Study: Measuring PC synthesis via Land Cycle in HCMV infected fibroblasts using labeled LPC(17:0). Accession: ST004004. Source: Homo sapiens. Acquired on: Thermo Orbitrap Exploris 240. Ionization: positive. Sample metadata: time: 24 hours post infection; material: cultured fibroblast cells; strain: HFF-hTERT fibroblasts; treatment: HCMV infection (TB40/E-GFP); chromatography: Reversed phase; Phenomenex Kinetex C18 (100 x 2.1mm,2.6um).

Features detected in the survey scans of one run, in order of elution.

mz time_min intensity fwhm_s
883.618 8.04 1.9e5 11
864.571 8.04 1.7e5 18
806.567 8.05 7.3e5 5
795.571 8.05 5.2e5 9
813.114 8.05 4.0e5 5
868.557 8.05 3.3e5 7
377.216 8.05 2.3e5 8
736.577 8.05 2.2e5 9
828.692 8.05 2.0e5 4
803.591 8.05 2.0e5 5
853.571 8.05 1.4e5 6
471.214 8.05 9.5e4 5
834.240 8.06 1.5e5 7
355.070 8.06 1.1e5 11
700.252 8.06 1.0e5 5
616.533 8.07 4.1e5 2
532.439 8.07 3.4e5 4
634.540 8.07 2.6e5 7
897.786 8.07 1.7e5 3
371.101 8.07 1.5e5 5
521.367 8.07 1.4e5 6
797.668 8.08 3.5e5 4
550.556 8.08 3.3e5 4
785.624 8.08 3.2e5 19
756.552 8.08 2.8e5 10
1124.804 8.08 2.6e5 3
515.413 8.08 2.3e5 3
719.638 8.08 1.5e5 6
828.548 8.08 1.5e5 4
502.410 8.08 1.4e5 17
339.289 8.08 1.4e5 4
599.503 8.08 9.4e4 2
590.484 8.09 4.4e5 6
612.182 8.09 2.3e5 14
940.556 8.09 1.2e5 3
792.564 8.09 1.1e5 18
998.748 8.09 9.7e4 4
863.634 8.09 8.4e4 5
549.488 8.10 6.5e5 7
669.687 8.10 5.7e5 4
590.548 8.10 5.6e5 5
655.671 8.10 1.4e5 4
712.626 8.10 1.3e5 6
670.623 8.10 1.0e5 7
766.655 8.11 3.1e5 6
781.581 8.11 1.6e5 2
594.563 8.11 1.5e5 2
655.606 8.11 1.1e5 4
268.300 8.12 3.3e5 4
836.543 8.12 1.7e5 9
975.754 8.12 1.7e5 4
542.426 8.12 1.3e5 6
589.480 8.13 9.3e5 7
784.621 8.13 6.7e5 14
568.363 8.13 2.2e5 32
600.571 8.13 1.6e5 4
726.541 8.13 1.6e5 7
626.572 8.13 1.5e5 6
744.170 8.13 1.2e5 4
960.734 8.14 5.9e5 4
704.558 8.14 5.6e5 6
821.650 8.14 5.5e5 9
1153.829 8.14 5.0e5 4
313.274 8.14 3.3e5 9
618.582 8.14 1.8e5 5
876.648 8.14 1.7e5 9
1118.792 8.14 1.7e5 4
997.735 8.14 1.4e5 5
770.639 8.14 1.4e5 11
905.604 8.14 1.4e5 10
537.166 8.14 1.1e5 10
464.373 8.14 8.3e4 6
772.665 8.16 4.5e5 4
706.574 8.16 4.4e5 6
600.520 8.16 3.1e5 10
1202.792 8.16 2.3e5 4
762.530 8.16 1.8e5 10
1237.925 8.16 1.7e5 4
1174.758 8.16 1.5e5 2
1186.791 8.16 1.4e5 6
420.319 8.16 9.1e4 6
580.566 8.17 4.4e5 4
982.716 8.17 2.7e5 4
804.548 8.17 1.3e5 4
429.089 8.17 9.3e4 6
681.687 8.18 2.0e5 3
810.634 8.18 1.7e5 4
682.683 8.19 7.1e5 4
822.636 8.19 6.1e5 13
852.648 8.19 4.7e5 15
802.573 8.19 3.7e5 7
563.428 8.19 3.1e5 48
986.750 8.19 2.2e5 4
706.538 8.19 1.7e5 22
837.548 8.19 1.3e5 6
658.541 8.19 1.3e5 4
840.573 8.19 1.2e5 9
471.214 8.19 9.1e4 7
1342.927 8.20 1.0e6 4
1162.817 8.20 7.1e5 4
